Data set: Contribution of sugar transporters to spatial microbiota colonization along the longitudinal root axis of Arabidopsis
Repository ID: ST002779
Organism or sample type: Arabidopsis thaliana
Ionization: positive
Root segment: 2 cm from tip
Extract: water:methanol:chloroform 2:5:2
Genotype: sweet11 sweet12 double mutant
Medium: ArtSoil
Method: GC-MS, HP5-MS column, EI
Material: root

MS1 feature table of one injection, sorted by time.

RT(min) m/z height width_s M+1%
22.88 443.1 2.3e3 2 43
22.88 487.0 2.2e3 2 -
22.88 473.0 1.9e3 2 43
22.99 156.0 2.4e3 65 -
23.06 297.1 1.6e4 2 27
23.11 273.1 2.1e3 2 -
23.14 482.4 3.4e3 2 49
23.20 297.1 1.0e4 2 30
23.21 232.1 7.1e3 2 26
23.21 231.0 2.6e3 2 -
23.32 229.1 2.4e3 2 -
23.32 118.0 1.9e3 3 -
23.32 95.1 1.2e4 2 -
23.32 93.1 6.5e3 2 -
23.32 173.1 4.8e3 2 -
23.32 175.1 3.4e3 2 -
23.32 125.0 3.3e3 3 -
23.32 151.1 2.8e3 4 -
23.32 199.1 2.8e3 2 -
23.32 259.2 2.6e3 3 -
23.32 108.1 2.6e3 2 -
23.32 121.1 1.1e4 2 -
23.32 145.1 1.0e4 2 -
23.32 255.1 9.0e3 2 26
23.32 81.1 8.8e3 3 -
23.32 342.3 7.7e3 2 -
23.32 105.0 7.4e3 3 -
23.32 71.1 7.3e3 3 -
23.32 161.1 6.8e3 2 -
23.32 130.1 6.6e3 2 -
23.32 261.2 6.0e3 2 25
23.32 160.1 6.0e3 2 -
23.32 143.1 5.8e3 2 -
23.32 91.0 5.7e3 3 -
23.32 123.1 5.0e3 2 -
23.32 203.1 3.8e3 2 -
23.32 146.1 3.8e3 3 -
23.32 457.4 3.3e3 2 47
23.32 106.0 3.1e3 3 -
23.32 137.0 2.9e3 4 -
23.32 201.1 2.8e3 2 -
23.32 315.2 2.7e3 3 -
23.32 162.0 2.6e3 2 -
23.32 158.0 2.5e3 3 -
23.32 185.1 2.5e3 2 -
23.32 122.1 2.5e3 2 -
23.32 136.0 2.2e3 5 -
23.32 231.1 1.9e3 3 -
23.33 472.4 1.3e4 2 35
23.33 367.3 1.1e4 2 29
23.33 119.1 1.0e4 3 -
23.33 107.1 8.5e3 2 -
23.33 159.1 7.7e3 2 -
23.33 109.1 7.6e3 2 -
23.33 163.1 6.2e3 3 -
23.33 213.1 5.1e3 2 -
23.33 155.0 3.7e3 3 -
23.33 157.0 3.3e3 3 -
23.33 215.1 3.3e3 3 -
23.33 247.2 2.2e3 2 -
23.33 144.0 2.2e3 2 -
23.33 174.1 2.1e3 2 -
23.33 111.1 5.0e3 3 -
23.33 120.1 4.7e3 2 -
23.33 189.1 3.9e3 3 -
23.33 233.2 2.7e3 2 -
23.33 289.2 2.6e3 2 31
23.33 171.0 2.2e3 3 -
23.33 187.1 2.0e3 3 -
23.33 245.1 1.9e3 3 -
23.34 257.1 3.3e3 3 -
23.51 130.1 5.0e3 2 -
23.52 239.1 3.4e3 4 -
23.52 159.1 1.3e4 2 -
23.52 161.1 7.2e3 2 21
23.52 67.0 6.8e3 3 -
23.52 143.1 6.8e3 2 -
23.52 130.0 5.7e3 2 -
23.52 199.1 4.0e3 2 -
23.52 120.1 4.0e3 2 -
23.52 344.2 3.8e3 2 -
23.52 146.1 3.8e3 3 -
23.52 211.1 3.8e3 2 -
23.52 197.0 3.8e3 3 -
23.52 160.1 3.7e3 2 -
23.52 158.0 3.6e3 3 -
23.52 241.1 2.8e3 2 -
23.52 108.0 2.4e3 3 -
23.52 122.1 2.2e3 2 -
23.52 118.0 2.1e3 3 -
23.52 273.2 1.9e3 2 -
23.52 212.1 1.9e3 2 -
23.52 81.1 1.5e4 2 -
23.52 119.1 1.1e4 3 -
23.52 145.1 1.1e4 2 -
23.52 97.1 9.7e3 3 -
23.52 95.1 9.5e3 3 -
23.52 105.0 9.3e3 2 -
23.52 107.1 8.9e3 2 -
23.52 139.1 7.8e3 2 -
23.52 379.3 7.6e3 2 29
23.52 109.1 7.6e3 2 -
23.52 93.0 7.5e3 2 -
23.52 91.1 7.4e3 3 -
23.52 121.1 7.2e3 2 -
23.52 173.1 6.1e3 2 -
23.52 254.1 6.1e3 3 -
23.52 343.1 5.9e3 3 -
23.52 157.1 5.1e3 2 -
23.52 123.1 4.7e3 3 -
23.52 271.2 4.3e3 2 -
23.52 185.1 3.8e3 2 -
23.52 187.1 3.5e3 2 -
23.52 155.0 3.5e3 3 -
23.52 169.1 3.3e3 3 -
23.52 201.1 3.1e3 2 -
23.52 82.0 3.0e3 3 -
23.52 106.0 3.0e3 3 -
23.52 228.1 3.0e3 2 -
23.52 229.1 2.7e3 2 -
23.52 144.1 2.6e3 2 -
23.52 240.1 2.5e3 2 -
23.52 94.0 2.2e3 3 -
23.52 309.2 2.0e3 2 -
23.52 353.2 1.9e3 2 -
23.52 172.0 1.9e3 2 -
23.52 181.0 1.9e3 4 -
23.52 351.3 8.2e3 2 -
23.52 213.1 7.4e3 2 -
23.52 215.1 6.0e3 2 -
23.52 354.3 5.1e3 2 -
23.52 469.4 4.4e3 2 38
23.52 189.1 4.3e3 3 -
23.52 243.1 3.4e3 2 -
23.52 171.1 3.4e3 2 -
23.52 352.3 3.4e3 2 -
23.52 227.1 3.2e3 2 -
23.52 137.1 3.2e3 3 -
23.52 132.0 3.1e3 4 -
23.52 175.1 2.8e3 3 -
23.52 214.1 2.3e3 2 -
23.52 141.0 2.1e3 3 -
23.52 225.1 1.9e3 2 -
23.53 372.3 4.2e3 2 35
23.53 110.0 2.5e3 2 -
23.53 183.1 1.9e3 3 -
23.67 103.1 1.0e4 3 -
23.67 232.1 9.4e3 2 28
23.67 218.1 9.4e3 3 -
23.67 231.0 2.7e3 2 -
23.67 245.1 2.6e3 2 -
23.67 203.0 2.2e3 3 -
23.68 321.1 1.7e4 2 29
23.68 129.0 9.9e3 2 -
23.68 169.0 7.8e3 2 20
23.68 243.1 7.7e3 2 25
23.68 271.1 6.9e3 2 30
23.68 219.0 4.6e3 4 -
23.68 320.1 4.0e3 2 -
23.68 305.1 3.7e3 3 -
23.68 189.0 3.5e3 3 -
23.68 319.1 3.3e3 2 -
23.68 306.1 3.3e3 2 -
23.68 157.0 3.2e3 3 -
23.68 262.0 3.1e3 2 -
23.68 229.1 2.2e3 2 -
23.68 334.0 2.2e3 2 -
23.68 332.0 2.3e3 5 -
23.70 205.0 5.8e3 4 -
23.70 339.0 4.3e3 3 -
23.70 403.0 3.3e3 3 -
23.70 461.0 2.6e3 2 -
23.70 327.0 9.8e3 4 -
23.70 415.0 9.7e3 3 40
23.70 401.0 8.4e3 3 39
23.70 489.1 2.9e3 2 40
23.70 280.1 2.6e3 3 -
23.70 475.0 2.6e3 3 -
23.70 344.0 2.6e3 3 -
23.70 359.1 2.5e3 3 -
23.71 369.1 1.7e4 3 39
23.71 267.0 1.3e4 3 28
23.71 505.1 8.7e3 3 39
23.71 279.0 5.5e3 2 -
23.71 325.0 5.2e3 3 35
23.71 371.1 5.0e3 2 29
23.71 399.0 3.9e3 2 -
23.71 145.0 3.7e3 3 -
23.71 206.1 3.2e3 4 -
23.71 417.0 3.0e3 3 35
23.71 353.1 2.9e3 2 -
23.71 266.0 2.3e3 4 -
23.71 577.2 2.2e3 3 58
23.71 413.1 2.2e3 3 -
23.71 340.0 1.9e3 2 -
23.71 265.0 6.7e3 3 -
23.71 328.0 3.5e3 4 -
23.74 483.4 2.6e3 2 45
23.83 97.1 2.8e3 2 -
23.91 482.4 2.3e3 2 49
